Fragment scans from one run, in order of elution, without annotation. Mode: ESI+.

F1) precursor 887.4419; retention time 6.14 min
strong (>30%): 887.442 527.237 726.358 760.344
medium (5-30%): 493.252 545.246 561.223 294.131 528.241 328.114 688.320 727.363 654.338 761.347 511.265 473.228 312.142 455.216

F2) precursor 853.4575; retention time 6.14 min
strong (>30%): 853.457 493.252 726.358 527.238
medium (5-30%): 692.373 511.263 294.131 545.248 654.337 494.256 727.362 528.236
weak (<5%): 312.143 328.116 620.354 693.375 455.218 421.233

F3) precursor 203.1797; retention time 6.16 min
strong (>30%): 203.180 95.086 147.117 109.101 107.086
medium (5-30%): 105.070 133.101 119.086 81.070 121.101 161.133 93.070 175.148 123.117 69.071 67.055
weak (<5%): 91.055 84.960

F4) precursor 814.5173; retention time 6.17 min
strong (>30%): 182.117 172.133 200.128 100.112
medium (5-30%): 272.149 140.070
weak (<5%): 183.121 154.122 173.137 201.131 344.168 399.247 101.116 273.151 112.076

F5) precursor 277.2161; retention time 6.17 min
strong (>30%): 93.070 121.101 107.086 135.117 79.055 81.070
medium (5-30%): 95.086 67.055 149.132 69.070 133.101 55.055 109.101 277.216 105.070 119.086 91.055 83.086

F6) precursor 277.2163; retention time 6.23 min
strong (>30%): 93.070 121.101 107.086 135.117 79.055 81.070 95.086
medium (5-30%): 67.055 149.133 69.071 133.101 109.102 55.055 277.216 119.086 105.070 83.086 147.117

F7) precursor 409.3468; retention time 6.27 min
strong (>30%): 95.086 189.164 203.179 163.148 121.101 107.086 109.101 175.148 177.164 149.132 187.148 81.070 135.117 133.101 119.086 123.117 147.117
medium (5-30%): 161.132

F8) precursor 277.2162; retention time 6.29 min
strong (>30%): 93.070 107.086 135.117 121.101 79.055 81.070
medium (5-30%): 67.055 95.086 149.132 168.979 69.070 55.055 277.216 109.101 191.995 91.055 119.086 105.070

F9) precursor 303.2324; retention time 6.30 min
strong (>30%): 99.081 169.102 133.102 213.164 161.133 57.034 131.086 185.133 95.086 105.070 93.070 285.221 125.096 145.101 239.180 147.117 109.102 121.102

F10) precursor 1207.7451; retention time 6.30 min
strong (>30%): 615.367 571.377
medium (5-30%): 616.370 161.021
weak (<5%): 572.381 656.393 477.334 433.343

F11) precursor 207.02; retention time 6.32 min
strong (>30%): 115.964 95.086
medium (5-30%): 133.975
weak (<5%): 107.086 109.065 133.101 109.102 81.070 69.071 189.164 121.102 119.086 93.070 67.055 116.973 161.132 147.116 105.070

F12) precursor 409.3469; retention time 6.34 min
strong (>30%): 189.164 95.086 203.180 163.148 187.148 109.102 107.086 121.101 149.133 177.164 175.148 135.117 81.070 133.101 161.133 119.086 123.117 147.117

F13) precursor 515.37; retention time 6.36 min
strong (>30%): 515.373 109.101 95.086 175.148 121.101 107.086 147.117
medium (5-30%): 483.344 135.117 133.101 219.138 189.163 119.086 173.133 415.283 81.070 149.133 187.149

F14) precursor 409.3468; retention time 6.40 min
strong (>30%): 95.086 189.164 107.086 203.179 121.101 109.101 163.148 177.164 149.132 175.148 187.148 81.070 133.101 147.117 135.117 161.133 93.070 123.117

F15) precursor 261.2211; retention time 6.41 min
strong (>30%): 261.221 121.101 135.117 81.070 95.086 93.070 107.086 67.055 243.210 79.055 109.101
medium (5-30%): 133.101 147.117 119.085 161.132 145.101 149.132 105.070

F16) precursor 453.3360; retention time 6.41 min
strong (>30%): 453.337 95.086 435.326 121.101 187.148 109.102
medium (5-30%): 133.101 135.117 107.086 201.164 81.070 119.086 175.149 147.117 64.050 205.159 189.164 161.133

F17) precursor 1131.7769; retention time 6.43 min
strong (>30%): 311.233 410.302
medium (5-30%): 523.386 608.440 411.305 382.306 312.236
weak (<5%): 212.164 298.213 396.286 199.144 185.129 524.388

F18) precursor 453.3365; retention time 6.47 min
strong (>30%): 189.163 95.086 187.148 121.101 175.148 109.101 119.086 107.086 133.101 201.164 147.117 81.070 161.132 159.117 407.332 145.101 323.146 93.070

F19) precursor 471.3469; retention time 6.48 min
strong (>30%): 251.164 95.086 81.070
medium (5-30%): 109.101 135.117 121.101 107.086 147.117 133.101 205.049 119.086 205.159 163.148 201.164 145.101 187.148 123.117 161.133

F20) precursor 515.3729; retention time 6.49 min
strong (>30%): 515.372 109.101 175.148 219.138 107.086 135.117 121.101 95.086 133.101 147.117
medium (5-30%): 119.086 173.132 81.070 149.132 217.195 161.132 189.164 123.117

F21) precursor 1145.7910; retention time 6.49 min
strong (>30%): 311.233 410.301
medium (5-30%): 523.385 411.304 608.438 312.236 212.164 382.306
weak (<5%): 298.213 185.129 524.390 213.160 199.144 397.280

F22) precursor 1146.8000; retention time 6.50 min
strong (>30%): 311.233 410.301
medium (5-30%): 411.304 312.236 523.385 524.389 608.438 212.164 382.306
weak (<5%): 298.212 609.440 185.129 199.144 412.306 383.308 213.159 235.143 184.169

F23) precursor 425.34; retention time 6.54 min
strong (>30%): 95.086 135.117 109.101 191.180 121.101 149.133 133.101 107.086 147.117 189.164 119.086 203.179 161.133 81.070 123.117 175.148
medium (5-30%): 93.070 163.148

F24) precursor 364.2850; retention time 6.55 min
strong (>30%): 262.253
medium (5-30%): 94.066 119.086 81.070 67.055 95.086 105.070 91.055 263.256 79.055 133.101 93.070 96.081 69.070
weak (<5%): 55.055 84.045 109.101 57.071

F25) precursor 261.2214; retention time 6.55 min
strong (>30%): 215.179 121.101 93.070 107.086 135.117 81.070 95.086 243.211 261.221 109.101 149.132
medium (5-30%): 79.055 163.148 67.055 119.086 147.117 133.101 159.117

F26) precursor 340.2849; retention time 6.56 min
strong (>30%): 60.045
medium (5-30%): 262.253 95.086 102.055 280.264 81.070 69.071 67.055 84.045 121.101 109.102 83.086 119.086 56.050 79.055 97.102 107.086 93.070

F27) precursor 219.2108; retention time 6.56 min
strong (>30%): 135.117 121.101 107.086 149.132 81.070 219.211 95.086 93.070 163.148 67.055 109.101 69.070
medium (5-30%): 79.055 123.117 83.086 137.132 177.164 55.055

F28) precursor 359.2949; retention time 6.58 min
strong (>30%): 109.102 95.086 121.101 107.086 133.101 127.112
medium (5-30%): 81.070 119.086 149.133 173.133 147.117 135.117 189.164 93.070 161.133 229.195 203.180 85.065

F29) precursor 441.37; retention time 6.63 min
strong (>30%): 95.086 109.101 81.070 107.086 121.101 189.164 147.117 119.086 135.117 133.101 161.132 149.132 93.070 69.070 187.148 201.164 159.117 203.180

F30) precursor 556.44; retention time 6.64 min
strong (>30%): 89.060 133.086
medium (5-30%): 497.361 496.350
weak (<5%): 95.086 87.045 69.071 81.070 119.086 107.086 109.102 495.344 57.071 177.112 159.117 305.173 73.065 67.055

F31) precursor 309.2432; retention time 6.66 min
strong (>30%): 95.086 81.071 67.055 121.102 83.086 69.071 109.102 135.117 97.102 107.086 93.070
medium (5-30%): 55.055 79.055 111.081 149.133 123.117 133.101 119.086

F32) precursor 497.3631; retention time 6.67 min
strong (>30%): 497.362 201.164 95.086 109.102 121.101 107.086 159.117
medium (5-30%): 191.179 81.070 135.117 133.102 119.086 93.070 145.101 147.117 161.133 105.070 187.149

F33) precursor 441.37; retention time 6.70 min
strong (>30%): 69.071 95.086 107.086 109.101 121.101 81.070 163.148 137.060 135.117 149.133 119.086 83.086 133.101 147.117 123.117 189.164 161.132 93.070

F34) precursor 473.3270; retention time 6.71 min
strong (>30%): 189.164 95.086 109.102 121.101
medium (5-30%): 133.101 81.070 107.086 175.148 135.117 119.086 147.117 235.169 203.180 161.132 125.096 173.133 149.133 221.153

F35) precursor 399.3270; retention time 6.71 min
strong (>30%): 95.086 109.102 135.117 121.101 149.133 191.180 107.086 81.070 147.117 133.101
medium (5-30%): 93.070 123.117 119.086 177.128 163.148 161.133 195.138 69.071

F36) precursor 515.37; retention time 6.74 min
strong (>30%): 515.372
medium (5-30%): 191.180 95.086 121.102 109.101 107.086 189.165 135.117 133.101 93.071 119.086 149.133 201.164 81.071 147.118 175.149 203.180 159.117

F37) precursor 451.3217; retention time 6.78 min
strong (>30%): 119.086 135.081 137.096 175.112 203.143 187.148 189.164 107.086 133.101 145.101 121.101 147.117 173.133 95.086 81.071 159.117
medium (5-30%): 201.164 293.227

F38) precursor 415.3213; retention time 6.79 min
strong (>30%): 109.102 95.086 121.101 133.101 107.086 135.117 147.117 81.070 119.086 149.133 161.132
medium (5-30%): 93.070 159.117 127.112 189.164 203.180 173.132 83.086

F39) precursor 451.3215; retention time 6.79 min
strong (>30%): 119.086 135.081 137.096 175.112 203.143 189.164 95.086 133.101 187.148 121.102 107.086 81.071 159.117 145.101 109.102 147.117 161.133
medium (5-30%): 173.133

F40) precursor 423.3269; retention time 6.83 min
strong (>30%): 203.143 95.086 423.326 109.102
medium (5-30%): 217.159 107.086 121.102 147.117 119.086 133.102 81.070 123.117 135.117 159.117 189.164 69.071 161.133 175.149

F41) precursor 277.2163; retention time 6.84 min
strong (>30%): 121.101 93.070 135.117 81.070 107.086 67.055 95.086 79.055
medium (5-30%): 149.133 277.217 133.101 83.086 109.101 119.086 69.071 91.055 64.049 147.117

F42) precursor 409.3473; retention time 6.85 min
strong (>30%): 203.180 177.164 95.086 205.159 149.133 121.101 107.086 175.148 163.148 109.102 189.164 133.101 147.117
medium (5-30%): 81.071 187.148 135.117 119.086 161.133

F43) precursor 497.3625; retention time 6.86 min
strong (>30%): 497.358 229.196 119.086 95.086 121.102 109.102 133.102 107.086 187.148 135.117 189.164 161.132 201.164 173.133 81.071 215.179
medium (5-30%): 255.211 203.180

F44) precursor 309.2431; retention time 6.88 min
strong (>30%): 151.112 81.070 67.055 69.070 93.070 107.086 95.086 95.050 133.101 81.034 79.055 109.101 97.102 125.096 147.117 105.070 55.055
medium (5-30%): 121.101

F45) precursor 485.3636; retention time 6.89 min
strong (>30%): 189.164 109.102 95.086 424.329 135.117 121.101 107.086 81.070 133.101 175.148 119.086 425.340 177.164 161.132 201.164 64.038 163.148 217.159

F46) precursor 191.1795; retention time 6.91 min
strong (>30%): 191.180 121.102 135.117 95.086 109.102 107.086
medium (5-30%): 69.071 149.133 93.071 81.071 83.086 97.102 123.117 55.055 79.055 133.102 173.133 131.086

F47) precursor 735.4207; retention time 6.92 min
strong (>30%): 457.232 735.419
medium (5-30%): 441.237 679.358 458.236 63.935 514.266
weak (<5%): 471.210 513.260 499.240 253.079 370.199 181.071 122.058 371.206 237.085 442.241 472.217

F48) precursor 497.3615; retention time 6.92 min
strong (>30%): 497.363
medium (5-30%): 465.335 95.086 121.101 109.102 81.070 201.165 397.272 107.086 119.086 133.101 189.164 161.133 145.102 313.216 93.071 381.281 187.150

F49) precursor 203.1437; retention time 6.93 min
strong (>30%): 203.144
medium (5-30%): 147.081 147.117 161.097 133.102 119.086 95.086 109.102 161.133 107.086 105.070 121.102 81.071
weak (<5%): 175.148 188.083 93.071 69.071 175.112

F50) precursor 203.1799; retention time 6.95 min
strong (>30%): 203.180 147.117 133.101 95.086 119.086 109.102 161.133
medium (5-30%): 107.086 105.070 147.081 121.102 81.070 161.096 175.149 69.071 93.071 91.055 83.086

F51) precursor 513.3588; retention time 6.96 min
strong (>30%): 175.148 189.164 191.180 119.086 135.117
medium (5-30%): 95.086 195.139 64.055 107.086 121.102 64.051 513.356 133.102 203.144 109.102 161.133 203.180 93.070

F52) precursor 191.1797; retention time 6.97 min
strong (>30%): 191.179 121.101 135.117 95.086 107.086 109.102
medium (5-30%): 69.070 93.070 149.133 81.070 83.086 97.102 64.011 55.055 123.117
weak (<5%): 67.055 57.070 136.120

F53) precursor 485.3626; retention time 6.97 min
strong (>30%): 425.342 189.164
medium (5-30%): 426.346 175.148 485.364 235.169 95.086 217.159 271.205 135.117 119.086
weak (<5%): 177.164 121.101 107.086 407.332 191.179 109.102 133.102

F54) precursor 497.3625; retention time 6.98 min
strong (>30%): 201.164 95.086 191.180 109.101 159.117 121.101 119.086 107.086 135.117 187.148 145.101 133.101
medium (5-30%): 81.070 147.117 161.132 203.180 149.133 189.164

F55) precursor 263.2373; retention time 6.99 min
strong (>30%): 81.070 95.086 67.055 109.102
medium (5-30%): 121.101 123.117 263.237 69.071 245.227 93.070 133.101 83.086 107.086 57.071 161.133 119.086 135.117 147.117

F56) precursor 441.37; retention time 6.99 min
strong (>30%): 95.086 109.102 149.133 121.102 133.102 135.117 203.180 147.117 107.086 161.133 123.117 189.164 119.086 217.195 81.071 204.184 163.148 205.159

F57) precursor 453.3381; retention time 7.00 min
strong (>30%): 201.164 119.086 187.149 189.164 95.086 173.133 205.159 159.117 109.102 145.102 175.149 107.086 121.102 163.149
medium (5-30%): 133.102 203.180 407.332 161.133

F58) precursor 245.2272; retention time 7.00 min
strong (>30%): 245.227 161.133 121.102 95.086 133.102 147.117 81.071 93.071 175.149 107.086 119.086 163.149 67.055 135.117 91.055 109.102 105.070
medium (5-30%): 149.133

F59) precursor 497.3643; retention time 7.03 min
strong (>30%): 201.165 497.366 95.086 109.102 107.086 119.086 64.014 121.102 133.102 191.180 83.050 135.117 159.118 81.071 147.117 187.149 123.117 161.134

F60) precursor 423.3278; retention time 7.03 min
strong (>30%): 95.086 121.102 109.102 133.102 107.086
medium (5-30%): 81.071 135.117 147.117 93.071 119.086 159.117 69.071 161.133 111.081 123.117 175.149 201.164 199.149

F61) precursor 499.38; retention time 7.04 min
strong (>30%): 499.378
medium (5-30%): 95.086 121.102 133.102 109.102 107.086 81.071 147.117 119.086 135.117 159.117 145.102 93.071 69.071 161.133 105.071
weak (<5%): 201.164 173.134

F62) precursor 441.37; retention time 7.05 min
strong (>30%): 109.102 95.086 121.102 107.086 135.117 133.102 203.180 81.071 149.133 147.117 119.086 123.117 189.165 161.133 204.184 69.071 93.071
medium (5-30%): 163.149

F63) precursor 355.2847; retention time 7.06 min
strong (>30%): 355.283
medium (5-30%): 81.071 95.086 121.101 69.071 109.102 308.901 107.086 123.117 93.070 67.055 147.117 83.086 135.117 133.102 119.086 57.071
weak (<5%): 161.133

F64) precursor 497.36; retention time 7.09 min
strong (>30%): 497.363 95.086 109.102
medium (5-30%): 107.086 121.102 201.164 133.102 135.117 81.070 119.086 181.086 159.117 465.332 83.050 64.062 147.117 105.070 191.180

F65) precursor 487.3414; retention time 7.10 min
strong (>30%): 469.332 423.327
medium (5-30%): 95.086 381.317 470.337 109.102 137.133 424.330 107.086 121.102 285.186 81.071 427.320 135.117 133.102 69.071 149.133 147.117

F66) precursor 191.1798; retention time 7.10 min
strong (>30%): 191.180 121.102 95.086 135.117 107.086 109.102
medium (5-30%): 69.071 93.070 149.133 83.086 81.071 97.102 123.117 55.055
weak (<5%): 135.081 133.101 79.055 122.105

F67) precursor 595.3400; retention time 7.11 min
strong (>30%): 451.252 453.267 449.236 493.286 436.228 484.249 470.270
medium (5-30%): 471.277 467.241 452.257 63.986 434.211 438.243 469.264 450.240 435.216 299.131 454.272

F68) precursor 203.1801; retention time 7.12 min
strong (>30%): 203.180 147.117 133.102 119.086 95.086 161.133 109.102
medium (5-30%): 105.070 107.086 121.102 81.071 69.071 175.149 93.071 63.955 55.055 91.055 123.117

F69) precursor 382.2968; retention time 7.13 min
strong (>30%): 364.285 140.071 110.061
medium (5-30%): 86.061 84.045 95.086 81.071 112.076 121.102 109.102 69.071 64.014 365.287 67.055 83.086 93.071 128.071 107.086

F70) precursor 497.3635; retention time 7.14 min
strong (>30%): 497.363 95.086 121.102 81.071 109.102 107.086 83.050 135.117 133.102 161.133 147.118
medium (5-30%): 119.086 55.055 145.102 187.149 93.070 159.117 189.164

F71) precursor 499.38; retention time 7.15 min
strong (>30%): 499.378
medium (5-30%): 109.102 95.086 107.086 135.117 121.102 81.071 119.086 133.102 147.117 93.071 149.133 69.071 175.148 105.071 161.133 123.117 159.117

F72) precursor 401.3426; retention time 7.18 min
strong (>30%): 97.065 109.065
medium (5-30%): 95.086 81.071 69.071 109.102 123.081 383.331 107.086 121.102 123.117 149.133 283.265 83.050 83.086 147.117 135.117 133.101

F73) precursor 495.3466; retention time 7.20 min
strong (>30%): 495.346 81.070 95.086 107.086 121.101 109.102 161.132
medium (5-30%): 187.148 477.336 147.117 119.086 173.133 105.070 133.101 93.070 131.086 135.117 145.101

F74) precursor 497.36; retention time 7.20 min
strong (>30%): 497.363 95.086 109.102 81.071 107.086
medium (5-30%): 133.102 121.102 135.117 201.165 119.086 147.117 189.164 187.149 93.071 145.102 161.133 105.071 123.117

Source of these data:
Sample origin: Euphorbiaceae
MS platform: Q-Exactive Plus
Preparation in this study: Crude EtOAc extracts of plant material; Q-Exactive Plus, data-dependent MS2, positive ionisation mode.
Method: Q-Exactive Plus, ddMS2, positive mode
Material: plant crude extract
Extract: ethyl acetate
Setting: New Caledonia
Study: New Caledonian Euphorbiaceae part1
Tags: euphorbiaceae, new-caledonia
Accession: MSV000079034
